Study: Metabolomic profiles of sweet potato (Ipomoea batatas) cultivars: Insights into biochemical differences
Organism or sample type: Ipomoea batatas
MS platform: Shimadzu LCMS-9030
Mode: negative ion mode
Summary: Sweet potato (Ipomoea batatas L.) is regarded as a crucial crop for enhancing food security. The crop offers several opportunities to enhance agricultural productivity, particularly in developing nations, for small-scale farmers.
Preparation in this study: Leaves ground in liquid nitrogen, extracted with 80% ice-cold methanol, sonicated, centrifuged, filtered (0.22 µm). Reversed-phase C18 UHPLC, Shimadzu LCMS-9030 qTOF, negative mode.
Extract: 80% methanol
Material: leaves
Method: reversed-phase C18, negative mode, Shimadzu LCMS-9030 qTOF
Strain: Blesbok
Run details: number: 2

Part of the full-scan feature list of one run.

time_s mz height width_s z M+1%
366 563.1956 9.2e2 4 - -
367 250.1451 2.6e3 6 - -
367 720.2255 3.2e3 6 - -
367 315.2549 1.6e3 5 - -
368 263.1657 1.0e3 5 - -
368 117.9282 9.5e2 27 - -
370 545.2978 1.3e3 3 1 49
371 547.2692 1.5e3 2 - -
371 819.1847 1.5e3 3 1 62
371 734.2409 9.9e2 4 - -
371 721.6596 1.6e3 2 - -
372 733.2387 1.7e3 4 - -
372 723.7646 1.4e3 1 - -
372 721.9963 3.2e3 7 - -
372 722.2718 2.8e3 7 - -
372 789.5281 8.6e2 1 - -
372 780.2858 8.3e2 7 - -
372 780.3289 1.6e3 15 - -
372 723.9062 1.5e3 4 - -
372 724.4868 1.4e3 13 1 71
372 723.8711 1.3e3 7 - -
372 723.5118 3.0e3 3 - -
372 721.8005 2.5e3 6 - -
372 781.3243 1.7e3 15 - -
372 809.4690 1.0e3 2 - -
373 723.6562 2.2e3 7 - -
373 678.3707 2.2e3 7 - -
373 713.5048 1.2e3 2 - -
373 712.4739 1.0e3 2 - -
373 724.5758 8.6e2 7 1 66
373 676.1188 8.4e2 2 - -
373 735.2374 8.3e2 3 - -
373 721.9327 3.0e3 6 - -
373 722.8122 2.7e3 4 - -
373 723.6989 2.4e3 7 1 44
373 721.8686 2.3e3 1 - -
373 713.4677 1.6e3 3 - -
373 676.4922 1.3e3 1 - -
373 677.1419 1.1e3 2 - -
373 726.3739 1.0e3 4 - -
373 724.4547 9.8e2 6 - -
373 443.1413 3.1e3 6 1 19
373 724.2904 3.1e3 2 1 20
373 739.3606 2.8e3 6 1 32
373 721.8985 2.5e3 5 - -
373 787.3505 1.6e3 12 - -
373 277.2175 1.5e3 7 - -
373 723.9443 1.2e3 2 - -
373 724.7725 9.2e2 2 - -
373 744.3493 8.3e2 5 - -
373 721.8624 2.9e3 4 - -
373 722.8756 2.0e3 5 - -
373 724.5240 1.6e3 3 - -
373 725.4558 1.2e3 3 - -
373 461.1525 1.2e3 3 - -
373 713.5250 1.2e3 6 - -
373 724.5459 1.1e3 4 - -
373 793.4297 8.8e2 4 - -
373 721.6469 3.3e3 5 2 98
373 722.9666 2.8e3 7 1 49
373 808.4534 1.8e3 3 - -
373 676.5295 1.8e3 5 - -
373 712.5117 1.2e3 5 - -
373 675.9744 1.0e3 2 2 96
373 793.4717 1.0e3 4 - -
373 792.3632 1.0e3 12 - -
374 723.7402 2.3e3 5 2 93
374 765.3927 2.2e3 7 1 49
374 779.2850 1.7e3 15 - -
374 724.2027 1.7e3 4 - -
374 676.2288 1.5e3 1 - -
374 676.1840 1.2e3 2 - -
374 724.8669 9.8e2 7 - -
374 725.5367 8.6e2 8 - -
374 675.7051 8.5e2 2 - -
374 722.7798 3.2e3 5 2 121
374 722.0927 3.0e3 6 2 125
374 722.2124 3.0e3 6 2 73
374 808.4701 1.5e3 3 - -
374 713.4513 1.2e3 1 - -
374 724.9894 1.1e3 4 - -
374 723.0033 3.1e3 5 1 39
374 723.3233 3.0e3 5 2 65
374 722.7482 2.4e3 7 - -
374 724.9469 9.0e2 5 - -
374 723.7945 2.5e3 4 1 30
374 676.5036 2.1e3 1 - -
374 724.1636 1.8e3 4 - -
375 808.4854 2.6e3 2 - -
375 758.3472 1.5e3 7 - -
375 723.6120 1.8e3 7 - -
375 676.2432 1.8e3 1 - -
375 725.0337 1.2e3 4 - -
375 724.1319 1.2e3 4 - -
375 806.3238 2.2e3 13 - -
375 722.9339 2.1e3 4 - -
375 712.4886 1.8e3 2 - -
375 724.0358 1.5e3 5 2 95
375 397.0389 1.3e3 3 - -
375 675.9310 8.9e2 2 - -
375 807.4543 2.2e3 6 - -
375 808.4929 2.1e3 2 - -
375 724.1034 1.2e3 4 - -
375 724.9060 1.1e3 7 - -
376 723.7658 2.9e3 1 - -
376 675.2326 1.1e3 1 - -
376 675.6298 1.0e3 2 - -
376 983.5624 8.6e2 4 - -
376 778.2898 1.7e3 16 - -
376 743.3468 1.6e3 13 - -
376 675.6027 1.4e3 4 - -
376 721.2803 1.4e3 4 - -
376 775.3450 1.3e3 14 - -
376 774.2851 1.2e3 7 - -
376 721.2305 1.0e3 2 - -
376 722.2419 2.2e3 6 - -
376 722.9054 1.4e3 6 - -
376 724.5467 1.4e3 1 - -
377 722.5001 3.1e3 14 3 96
377 723.5100 2.9e3 2 - -
377 721.7415 1.5e3 2 - -
377 721.7675 1.3e3 3 - -
377 971.5944 8.3e2 3 - -
377 723.7448 2.3e3 2 - -
377 716.3061 9.4e2 2 - -
377 676.5157 1.9e3 1 - -
377 721.8343 2.2e3 2 - -
377 721.8748 1.5e3 6 - -
377 295.2281 3.2e3 5 - -
377 703.2274 3.1e3 5 1 61
377 675.5282 2.1e3 1 - -
377 675.4935 1.6e3 4 - -
377 721.8543 1.3e3 7 - -
378 723.2549 3.2e3 7 - -
378 753.2203 1.2e3 5 1 62
378 296.2310 9.0e2 5 - -
378 558.3012 2.0e3 5 - -
378 722.2513 1.0e3 3 - -
379 808.4899 1.1e3 1 - -
379 724.2617 1.0e3 3 - -
379 547.2689 8.4e2 5 - -
379 351.2179 9.7e2 6 - -
379 723.1989 3.1e3 2 - -
379 857.3420 2.8e3 15 - -
379 723.7999 1.0e3 2 - -
379 783.3155 8.8e2 2 - -
380 807.4900 2.1e3 3 - -
380 711.5194 1.5e3 3 - -
380 724.5482 1.0e3 2 - -
380 713.4982 1.9e3 1 - -
380 721.6763 1.6e3 4 - -
380 721.2925 1.1e3 3 - -
380 721.2449 9.3e2 2 - -
380 723.2562 2.2e3 5 - -
380 675.5314 1.7e3 1 1 66
380 676.4957 1.3e3 3 - -
380 712.4809 9.5e2 2 - -
380 721.5111 2.9e3 4 2 47
380 791.3025 1.9e3 14 - -
380 712.4967 1.7e3 2 - -
380 724.0043 9.1e2 2 - -
380 724.1342 8.5e2 6 - -
380 723.9430 8.3e2 3 - -
381 722.8127 1.7e3 3 - -
381 789.4910 1.1e3 6 - -
381 722.6555 2.7e3 5 - -
381 722.7797 1.9e3 4 - -
381 712.5116 1.4e3 2 - -
381 723.6990 1.4e3 5 3 67
381 716.3429 1.0e3 4 - -
381 721.9978 2.5e3 4 - -
381 723.6498 1.6e3 2 - -
381 724.2923 1.5e3 3 2 49
381 721.6157 1.3e3 5 - -
381 858.3458 1.3e3 16 - -
381 721.7417 1.8e3 5 - -
381 841.3266 1.5e3 15 - -
381 711.5196 1.3e3 3 - -
382 723.4842 2.7e3 4 - -
382 724.0707 1.0e3 4 1 47
382 724.2361 9.3e2 3 - -
382 723.7704 9.2e2 2 - -
382 808.5117 8.7e2 3 - -
382 722.1535 3.2e3 3 - -
382 722.9348 1.6e3 3 - -
382 721.8324 1.5e3 8 - -
382 721.7140 1.5e3 2 - -
382 711.4817 1.5e3 9 - -
382 712.4876 1.2e3 1 - -
382 723.1363 3.1e3 4 - -
382 722.0335 2.4e3 4 - -
382 445.2607 1.6e3 6 - -
382 808.4513 1.3e3 3 - -
382 789.5139 1.4e3 1 - -
382 712.4720 1.3e3 2 - -
383 711.4963 2.8e3 1 - -
383 675.2508 1.1e3 3 - -
383 789.5300 8.3e2 4 - -
383 477.2861 1.5e3 6 - -
383 793.4335 1.1e3 3 - -
